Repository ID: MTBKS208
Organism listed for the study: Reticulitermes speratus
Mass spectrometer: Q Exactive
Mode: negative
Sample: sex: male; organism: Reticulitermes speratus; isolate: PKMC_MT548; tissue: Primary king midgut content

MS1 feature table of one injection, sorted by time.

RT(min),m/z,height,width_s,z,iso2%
16.35,366.8865,1.3e4,20,-,-
16.38,426.9083,2.3e4,22,-,-
16.38,401.1853,1.4e4,6,-,-
16.38,304.9582,1.3e4,33,-,-
16.38,348.9136,1.3e4,27,-,-
16.43,703.2622,2.0e4,105,-,-
16.43,305.9176,2.0e4,15,-,-
16.43,608.8104,1.5e4,18,-,-
16.43,355.1890,1.3e4,8,-,-
16.45,457.3170,2.2e4,8,-,-
16.45,366.9046,1.8e4,13,-,-
16.45,460.8576,1.7e4,15,-,-
16.45,459.3324,1.5e4,18,-,-
16.45,310.8800,1.5e4,89,-,-
16.45,488.8780,1.3e4,26,-,-
16.48,232.9441,1.5e4,60,-,-
16.48,313.2386,1.4e4,28,-,-
16.52,592.8367,2.0e4,23,-,-
16.52,502.8575,1.8e4,14,-,-
16.52,566.7724,1.3e4,10,-,-
16.52,334.8643,1.3e4,12,-,-
16.52,256.9369,1.3e4,23,-,-
16.54,354.0612,1.6e4,140,-,-
16.54,505.8332,1.5e4,9,-,-
16.57,488.8090,2.1e4,45,-,-
16.57,316.8752,1.7e4,118,-,-
16.57,318.8920,1.6e4,30,-,-
16.57,274.8901,1.3e4,25,-,-
16.60,376.8910,1.5e4,51,-,-
16.63,220.9858,1.7e4,21,-,-
16.63,259.9337,1.3e4,40,-,-
16.63,426.8383,1.3e4,25,-,-
16.66,257.9595,2.3e4,40,-,-
16.66,325.8623,1.6e4,33,-,-
16.66,547.1536,1.4e4,73,-,-
16.66,281.0032,1.4e4,17,-,-
16.76,290.9339,1.5e4,30,-,-
16.76,331.2313,1.4e4,7,-,-
16.79,260.9320,2.1e4,59,-,-
16.79,438.9180,1.6e4,70,-,-
16.79,490.8068,1.4e4,8,-,-
16.79,572.7902,1.3e4,51,-,-
16.82,494.8234,1.3e4,11,-,-
16.84,698.9110,2.3e4,92,-,-
16.84,657.2566,1.7e4,35,-,-
16.84,300.9021,1.4e4,64,-,-
16.84,453.8576,1.4e4,11,-,-
16.87,443.3008,2.2e4,15,-,-
16.87,475.8102,1.4e4,20,-,-
16.87,409.9560,1.3e4,22,-,-
16.90,369.8604,2.5e4,18,-,-
16.90,292.9581,1.5e4,240,-,-
16.90,337.9163,1.4e4,96,-,-
16.90,431.8914,1.3e4,13,-,-
16.90,476.8302,1.3e4,10,-,-
16.94,343.1242,1.7e4,206,-,-
16.94,232.9144,1.6e4,117,-,-
16.97,241.9461,1.4e4,63,-,-
16.97,542.8227,1.4e4,17,-,-
16.97,486.7881,1.3e4,20,-,-
16.99,304.9582,1.4e4,69,-,-
16.99,368.8891,1.4e4,17,-,-
17.01,356.9216,2.0e4,20,-,-
17.04,391.8172,1.3e4,12,-,-
17.07,521.8100,1.9e4,41,-,-
17.07,385.8339,1.6e4,94,-,-
17.07,342.0073,1.6e4,12,-,-
17.07,353.8551,1.4e4,26,-,-
17.07,346.8728,1.4e4,13,-,-
17.07,278.9873,1.4e4,43,-,-
17.07,401.8823,1.3e4,75,-,-
17.10,302.9430,1.7e4,114,-,-
17.10,585.8194,1.7e4,65,-,-
17.10,369.9217,1.5e4,105,-,-
17.10,488.8789,1.4e4,80,-,-
17.12,497.3956,3.9e4,8,-,-
17.12,508.8742,2.0e4,74,-,-
17.12,300.9619,1.5e4,58,-,-
17.12,357.0611,1.4e4,33,-,-
17.12,326.8521,1.4e4,13,-,-
17.14,533.8064,1.9e4,73,-,-
17.14,340.9071,1.5e4,24,-,-
17.14,240.9024,1.4e4,21,-,-
17.14,416.8809,1.3e4,69,-,-
17.18,568.3617,2.0e4,10,-,-
17.18,400.8576,1.8e4,127,-,-
17.18,379.8775,1.4e4,10,-,-
17.18,329.8658,1.4e4,44,-,-
17.18,285.2435,1.3e4,10,-,-
17.18,322.9875,1.3e4,14,-,-
17.18,318.9068,1.3e4,47,-,-
17.18,453.8574,1.3e4,11,-,-
17.20,434.1647,1.6e4,27,-,-
17.23,608.8109,1.7e4,30,-,-
17.23,657.2569,1.6e4,12,-,-
17.26,430.8853,1.7e4,38,-,-
17.29,343.2489,2.5e4,13,-,-
17.29,355.2852,2.0e4,13,-,-
17.29,485.8396,1.5e4,43,-,-
17.29,408.8943,1.3e4,18,-,-
17.31,443.8649,1.3e4,54,-,-
17.36,421.8415,1.8e4,63,-,-
17.36,384.8628,1.3e4,13,-,-
17.39,348.9397,1.9e4,146,-,-
17.41,371.8494,1.6e4,28,-,-
17.41,294.9539,1.3e4,36,-,-
17.44,492.8556,1.8e4,32,-,-
17.44,592.8359,1.7e4,165,-,-
17.44,387.8929,1.6e4,61,-,-
17.47,521.7742,1.9e4,24,-,-
17.47,475.8102,1.8e4,21,-,-
17.47,408.8605,1.8e4,113,-,-
17.47,374.9240,1.5e4,17,-,-
17.47,299.9603,1.4e4,40,-,-
17.47,542.8223,1.3e4,64,-,-
17.47,256.9368,1.3e4,43,-,-
17.50,550.7979,1.9e4,46,-,-
17.50,469.8654,1.8e4,30,-,-
17.50,351.8678,1.4e4,14,-,-
17.53,660.7091,1.8e4,37,-,-
17.53,472.9046,1.3e4,18,-,-
17.53,608.8097,1.3e4,11,-,-
17.56,392.8692,2.2e4,64,-,-
17.56,492.8046,1.8e4,95,-,-
17.56,460.8572,1.5e4,10,-,-
17.59,340.9069,1.5e4,73,-,-
17.61,414.9118,1.4e4,149,-,-
17.65,299.2590,3.3e4,9,-,-
17.67,792.8982,1.3e4,22,-,-
17.67,430.8855,1.3e4,19,-,-
17.70,404.8474,2.2e4,45,-,-
17.70,325.8622,1.9e4,37,-,-
17.70,450.8444,1.6e4,21,-,-
17.70,520.7765,1.6e4,16,-,-
17.70,410.8121,1.3e4,37,-,-
17.74,277.8766,1.4e4,42,-,-
17.74,521.8447,1.3e4,39,-,-
17.76,300.9020,1.6e4,28,-,-
17.76,490.8078,1.5e4,12,-,-
17.76,259.9336,1.3e4,24,-,-
17.76,244.9853,1.3e4,16,-,-
17.76,408.8941,1.3e4,17,-,-
17.79,585.3397,1.8e4,14,-,-
17.79,357.0609,1.3e4,34,-,-
17.85,449.8458,3.1e4,64,-,-
17.85,401.8820,1.5e4,26,-,-
17.88,425.8634,1.6e4,31,-,-
17.88,337.9524,1.6e4,134,-,-
17.88,550.7976,1.5e4,9,-,-
17.90,400.9088,1.9e4,22,-,-
17.90,521.8103,1.7e4,101,-,-
17.90,547.1539,1.5e4,17,-,-
17.90,341.8803,1.5e4,8,-,-
17.90,298.2468,1.4e4,44,-,-
17.90,382.9399,1.4e4,35,-,-
17.93,523.8492,2.0e4,102,-,-
17.93,300.9619,1.6e4,22,-,-
17.93,290.9339,1.3e4,6,-,-
17.96,492.8554,1.7e4,19,-,-
17.96,366.9107,1.6e4,15,-,-
17.96,251.9824,1.6e4,32,-,-
17.96,502.8581,1.5e4,52,-,-
17.98,309.9209,1.7e4,60,-,-
17.98,442.8825,1.6e4,45,-,-
17.98,438.9176,1.6e4,23,-,-
17.98,374.8954,1.5e4,59,-,-
18.02,412.8518,1.5e4,23,-,-
18.02,422.9444,1.4e4,71,-,-
18.04,404.8472,1.9e4,10,-,-
18.04,294.8851,1.8e4,32,-,-
18.04,496.1566,1.5e4,54,-,-
18.04,384.8841,1.5e4,87,-,-
18.04,495.8438,1.4e4,36,-,-
18.04,386.8941,1.3e4,15,-,-
18.04,348.8432,1.3e4,40,-,-
18.07,419.2566,1.8e4,7,-,-
18.07,608.8098,1.5e4,35,-,-
18.10,636.3504,1.7e4,17,-,-
18.13,220.9857,1.4e4,34,-,-
18.17,507.7994,3.3e4,50,-,-
18.17,429.2852,3.3e4,13,-,-
18.17,550.7980,2.6e4,27,-,-
18.17,317.8799,2.5e4,12,-,-
18.17,311.8517,2.4e4,12,-,-
18.17,342.8247,2.4e4,14,-,-
18.17,440.7914,2.3e4,72,-,-
18.17,381.8587,2.1e4,25,-,-
18.17,439.8143,2.1e4,36,-,-
18.17,264.0300,1.9e4,28,-,-
18.17,509.7962,1.8e4,20,-,-
18.17,450.8666,1.5e4,15,-,-
18.20,349.8672,3.9e4,17,-,-
18.20,334.8641,3.9e4,17,-,-
18.20,332.8701,2.8e4,27,-,-
18.20,318.8911,2.4e4,12,-,-
18.20,556.7955,2.4e4,17,-,-
18.20,305.8606,2.2e4,22,-,-
18.20,459.8049,2.1e4,17,-,-
18.20,426.8377,1.9e4,15,-,-
18.20,414.8775,1.8e4,17,-,-
